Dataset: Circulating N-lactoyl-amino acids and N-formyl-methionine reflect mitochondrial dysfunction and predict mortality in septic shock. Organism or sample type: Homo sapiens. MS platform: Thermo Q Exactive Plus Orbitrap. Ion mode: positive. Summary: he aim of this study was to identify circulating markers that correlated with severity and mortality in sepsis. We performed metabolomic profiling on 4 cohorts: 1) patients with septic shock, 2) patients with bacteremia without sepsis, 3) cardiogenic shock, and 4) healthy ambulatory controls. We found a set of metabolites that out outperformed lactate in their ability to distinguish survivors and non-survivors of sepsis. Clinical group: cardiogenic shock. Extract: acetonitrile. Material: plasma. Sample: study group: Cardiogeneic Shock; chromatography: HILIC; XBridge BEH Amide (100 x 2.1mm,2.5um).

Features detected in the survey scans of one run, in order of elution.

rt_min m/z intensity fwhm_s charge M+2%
2.37 578.391 2.7e5 10 1 -
2.37 259.176 2.6e5 13 1 -
2.37 175.047 1.6e5 11 - -
2.37 124.076 1.5e5 12 - -
2.37 558.294 1.2e5 14 - -
2.37 127.086 1.0e5 16 - -
2.37 130.065 1.0e5 22 - -
2.37 338.232 9.3e4 23 - -
2.37 188.107 5.8e4 7 - -
2.37 218.150 5.2e4 11 - -
2.37 238.107 5.2e4 19 - -
2.37 484.366 3.7e4 21 - -
2.39 116.071 3.3e5 15 - -
2.39 241.093 2.2e5 14 - -
2.39 448.306 1.0e5 30 1 -
2.39 108.044 5.3e4 14 - -
2.39 302.175 4.5e4 27 - -
2.39 235.173 3.9e4 12 - -
2.39 170.081 3.4e4 11 - -
2.39 552.377 3.4e4 9 - -
2.39 148.097 3.4e4 10 - -
2.39 115.087 3.1e4 53 - -
2.41 452.277 6.0e4 36 - -
2.41 85.040 5.8e4 67 - -
2.41 194.081 5.7e4 18 - -
2.41 178.069 3.4e4 18 - -
2.44 483.363 1.8e5 26 - -
2.44 516.306 1.4e5 11 - -
2.44 251.077 8.2e4 9 - -
2.44 137.046 6.9e4 9 - -
2.44 417.319 6.7e4 23 - -
2.44 134.081 6.6e4 9 - -
2.44 620.230 5.6e4 19 - -
2.44 106.086 5.2e4 5 - -
2.44 384.274 5.2e4 28 - -
2.44 147.076 5.0e4 7 - -
2.44 95.024 5.0e4 12 - -
2.44 162.055 4.8e4 23 - -
2.44 327.008 4.1e4 21 - -
2.44 168.113 3.7e4 10 - -
2.44 94.065 3.7e4 23 - -
2.44 188.092 3.6e4 10 - -
2.46 480.309 7.9e5 24 1 -
2.46 137.071 1.7e5 8 - -
2.46 540.365 1.5e5 25 - -
2.46 129.066 1.4e5 10 - -
2.46 386.290 1.1e5 27 1 -
2.46 104.992 1.0e5 12 - -
2.46 504.307 1.0e5 25 - -
2.46 476.275 8.5e4 14 - -
2.46 223.105 8.4e4 15 - -
2.46 490.290 8.0e4 18 1 -
2.46 440.277 7.4e4 25 - -
2.46 388.306 7.3e4 23 1 -
2.46 622.227 5.6e4 31 - -
2.46 171.088 5.0e4 10 - -
2.46 157.097 4.7e4 11 - -
2.46 538.348 4.6e4 12 - -
2.46 226.144 3.6e4 10 - -
2.46 184.097 3.6e4 16 - -
2.46 178.086 3.6e4 19 - -
2.46 168.065 3.5e4 16 - -
2.46 343.147 3.4e4 16 - -
2.46 129.102 3.3e4 13 - -
2.48 114.091 4.6e5 31 - -
2.48 109.032 1.7e5 8 - -
2.48 500.275 1.4e5 10 1 -
2.48 145.097 8.2e4 10 - -
2.48 167.056 6.4e4 24 - -
2.52 302.232 3.8e5 22 1 -
2.52 199.037 3.3e4 6 - -
2.54 167.079 1.0e5 11 - -
2.54 140.070 6.6e4 5 - -
2.58 172.040 3.9e5 4 - -
2.60 121.072 8.4e5 9 1 -
2.60 140.871 7.2e4 18 - -
2.60 155.154 4.4e4 18 - -
2.62 102.066 3.5e5 11 1 -
2.62 124.897 2.5e5 23 - -
2.62 140.071 8.3e4 8 - -
2.62 208.111 4.7e4 13 - -
2.65 172.040 8.3e5 8 1 4
2.65 86.060 4.7e5 15 1 -
2.65 150.058 3.4e5 13 - -
2.65 126.895 2.5e5 22 - -
2.65 199.083 1.6e5 15 - -
2.65 142.869 7.7e4 20 - -
2.65 85.028 6.8e4 8 - -
2.65 234.043 5.9e4 13 - -
2.65 326.196 5.4e4 22 - -
2.65 188.014 4.3e4 11 - -
2.65 200.107 4.0e4 13 - -
2.65 90.037 3.9e4 15 - -
2.65 312.207 3.9e4 25 - -
2.65 208.154 3.6e4 10 - -
2.67 174.091 1.4e5 10 1 -
2.67 221.064 5.7e4 14 - -
2.73 116.071 3.3e5 14 1 -
2.73 167.093 2.6e5 14 1 -
2.73 358.258 1.2e5 27 1 -
2.73 291.222 9.2e4 22 - -
2.73 211.119 4.3e4 13 - -
2.73 238.141 3.1e4 17 - -
2.75 142.061 1.5e5 11 - -
2.75 267.077 9.4e4 11 - -
2.75 159.063 5.0e4 11 - -
2.75 291.252 5.0e4 14 - -
2.75 229.068 4.4e4 11 - -
2.75 198.149 3.7e4 20 - -
2.75 478.975 3.5e4 15 - -
2.75 303.148 3.3e4 11 - -
2.77 245.095 7.1e4 11 - -
2.79 199.108 3.5e5 15 1 -
2.79 184.083 6.8e4 11 - -
2.79 144.927 4.7e4 25 - -
2.79 123.941 3.1e4 31 - -
2.82 450.321 8.7e5 36 1 5
2.82 512.334 8.3e5 25 1 5
2.82 432.311 5.9e5 36 1 5
2.82 114.091 4.3e5 27 - -
2.82 414.300 3.3e5 36 1 -
2.82 128.082 2.8e5 10 1 -
2.82 112.039 2.1e5 13 - -
2.82 300.217 1.8e5 22 1 -
2.82 235.119 9.9e4 13 1 -
2.82 85.028 7.7e4 17 - -
2.82 488.277 6.8e4 33 1 -
2.82 212.103 5.3e4 13 - -
2.82 467.348 4.6e4 36 1 -
2.82 195.076 4.5e4 20 - -
2.82 121.028 4.4e4 24 - -
2.82 234.085 4.0e4 10 - -
2.82 550.290 3.7e4 29 - -
2.82 162.058 3.5e4 25 - -
2.82 153.058 3.4e4 11 - -
2.82 325.089 3.3e4 11 - -
2.84 137.046 6.9e4 13 - -
2.84 263.102 4.4e4 25 - -
2.84 167.074 4.1e4 10 - -
2.84 290.230 4.1e4 22 - -
2.84 171.076 3.7e4 15 - -
2.84 154.097 3.6e4 14 - -
2.84 293.147 3.6e4 27 - -
2.86 140.082 1.3e5 17 - -
2.86 198.062 6.9e4 13 - -
2.88 132.987 1.2e5 15 - -
2.88 135.997 8.5e4 19 - -
2.88 166.123 6.6e4 22 - -
2.90 494.285 8.5e4 34 - -
2.90 360.274 5.7e4 25 1 -
2.92 534.316 1.7e5 27 1 -
2.92 240.003 6.1e4 19 - -
2.92 100.039 4.5e4 27 - -
2.92 139.048 3.6e4 10 - -
2.94 172.152 1.3e5 10 - -
2.94 184.060 6.2e4 22 - -
2.96 188.054 3.8e4 12 - -
2.99 472.303 3.7e5 29 1 -
2.99 341.157 2.0e5 8 1 -
2.99 166.072 1.2e5 10 - -
2.99 479.229 1.1e5 22 1 -
2.99 173.078 9.1e4 10 - -
2.99 303.095 7.4e4 16 - -
2.99 143.082 6.5e4 24 - -
2.99 215.070 6.4e4 9 - -
2.99 154.050 3.8e4 25 - -
2.99 386.124 3.8e4 25 - -
2.99 605.237 3.4e4 14 - -
2.99 141.091 3.3e4 27 - -
3.01 312.217 8.2e5 16 1 -
3.01 305.085 7.4e5 10 1 -
3.01 308.085 3.9e5 11 1 -
3.01 185.092 3.3e5 10 1 -
3.01 321.059 3.0e5 10 1 6
3.01 154.061 2.9e5 10 1 -
3.01 324.059 2.3e5 10 1 8
3.01 283.104 2.1e5 13 1 -
3.01 359.124 7.4e4 32 - -
3.01 136.112 5.3e4 11 - -
3.03 274.180 8.5e5 10 1 -
3.03 151.061 5.9e5 11 1 -
3.03 136.062 2.2e5 13 - -
3.03 286.103 2.0e5 13 1 -
3.03 146.081 1.6e5 10 - -
3.03 141.139 1.4e5 10 - -
3.05 218.048 2.6e5 13 1 -
3.05 107.967 1.2e5 27 - -
3.05 145.076 9.4e4 16 - -
3.05 265.090 6.1e4 10 - -
3.07 118.065 2.2e5 8 - -
3.07 128.953 1.4e5 23 - -
3.09 285.100 4.4e5 6 - -
3.09 74.096 1.9e5 48 - -
3.09 104.992 1.4e5 18 - -
3.09 515.262 6.1e4 5 - -
3.09 286.188 5.5e4 8 - -
3.09 155.081 4.1e4 11 - -
3.09 309.007 3.6e4 18 - -
3.09 287.098 3.4e4 5 - -
3.11 175.002 4.1e5 5 - -
